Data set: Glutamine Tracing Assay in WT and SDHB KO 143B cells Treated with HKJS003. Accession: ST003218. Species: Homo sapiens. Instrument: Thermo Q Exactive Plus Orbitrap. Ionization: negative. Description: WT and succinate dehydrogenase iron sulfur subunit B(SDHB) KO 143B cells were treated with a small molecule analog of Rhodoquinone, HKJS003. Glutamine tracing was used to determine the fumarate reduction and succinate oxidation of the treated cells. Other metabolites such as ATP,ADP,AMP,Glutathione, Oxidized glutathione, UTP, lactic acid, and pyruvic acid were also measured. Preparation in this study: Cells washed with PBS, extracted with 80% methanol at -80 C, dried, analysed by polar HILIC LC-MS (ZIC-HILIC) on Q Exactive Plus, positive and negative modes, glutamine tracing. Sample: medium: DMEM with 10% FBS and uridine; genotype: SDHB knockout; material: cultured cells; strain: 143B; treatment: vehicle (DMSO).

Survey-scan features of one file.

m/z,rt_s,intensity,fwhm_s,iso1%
186.078,316,1.2e6,29,-
124.051,316,1.1e6,46,-
107.024,316,1.1e6,47,-
123.055,316,1.1e6,49,-
81.044,316,1.1e6,14,-
107.043,316,1.1e6,47,-
99.019,316,9.6e5,46,-
147.067,316,9.1e5,46,-
87.008,316,8.6e5,22,-
108.019,316,8.5e5,14,-
110.035,316,8.3e5,29,-
86.023,316,8.2e5,20,-
95.024,316,7.9e5,23,-
114.018,316,7.5e5,44,-
162.066,316,7.5e5,47,-
138.066,316,7.3e5,13,-
121.040,316,6.5e5,49,-
76.969,316,6.3e5,50,-
94.003,316,6.3e5,13,-
177.077,316,6.0e5,47,-
125.035,316,5.9e5,49,-
173.082,316,5.8e5,47,-
144.056,316,5.7e5,47,-
111.055,316,5.4e5,30,-
146.071,316,5.2e5,29,-
173.046,316,5.0e5,47,-
107.035,317,8.1e6,16,5
93.033,317,5.9e5,57,-
132.056,319,3.1e6,11,-
131.090,319,1.2e6,6,-
80.964,319,6.3e5,9,-
89.023,323,8.8e7,7,-
131.083,323,4.8e6,9,-
157.122,323,2.3e6,44,-
130.086,326,3.7e7,36,6
146.965,326,1.7e6,14,-
76.003,326,7.0e5,6,-
89.023,329,4.3e7,7,-
76.969,329,6.5e5,13,-
157.122,330,2.3e6,19,-
130.040,333,5.9e5,4,-
133.051,335,1.2e6,21,-
224.094,336,5.3e6,18,-
132.056,336,3.1e6,10,-
135.970,336,1.0e6,120,-
106.040,337,1.2e7,7,-
89.023,339,1.7e7,13,-
134.048,340,1.9e7,17,-
128.034,340,9.3e6,17,-
133.045,340,8.2e5,11,-
133.051,342,1.9e6,7,8
107.035,343,6.1e6,20,-
132.056,343,3.2e6,11,-
130.040,343,1.2e6,10,-
136.050,343,7.9e5,20,-
129.038,343,5.2e5,19,-
131.083,345,5.8e6,27,7
89.023,346,8.8e6,6,-
208.028,347,1.1e6,16,10
149.046,347,5.9e5,24,-
148.043,350,7.0e6,14,-
157.122,350,2.4e6,43,-
93.033,350,5.6e5,123,-
204.085,350,5.2e5,14,-
203.082,353,4.7e6,14,-
194.083,353,1.6e6,14,-
106.040,355,1.4e7,10,-
83.024,355,2.7e6,45,3
108.019,355,5.5e5,49,-
80.964,356,7.1e5,123,-
146.045,360,6.0e6,17,5
116.034,362,6.0e5,19,-
137.035,363,6.0e5,26,-
106.040,365,1.2e7,7,-
89.023,365,6.7e6,15,-
166.053,370,1.1e6,29,-
107.035,373,6.2e6,19,-
132.056,373,3.5e6,27,-
131.035,373,1.8e6,26,6
118.040,373,1.3e6,26,5
157.051,373,1.3e6,33,9
130.040,373,1.1e6,33,10
122.035,373,1.0e6,33,-
121.051,373,1.0e6,23,-
136.051,373,9.8e5,36,-
105.045,373,9.6e5,66,8
147.067,373,6.7e5,33,-
175.062,373,6.6e5,33,10
90.008,373,6.3e5,38,-
189.078,373,5.3e5,33,-
198.078,373,5.2e5,26,11
172.062,373,4.9e5,33,-
89.023,376,5.8e6,23,-
243.062,378,6.1e5,15,12
106.040,381,1.1e7,10,-
132.056,382,2.6e6,25,-
151.025,386,2.4e6,17,6
76.969,386,7.8e5,56,-
129.091,386,5.9e5,221,-
116.071,394,2.2e7,17,5
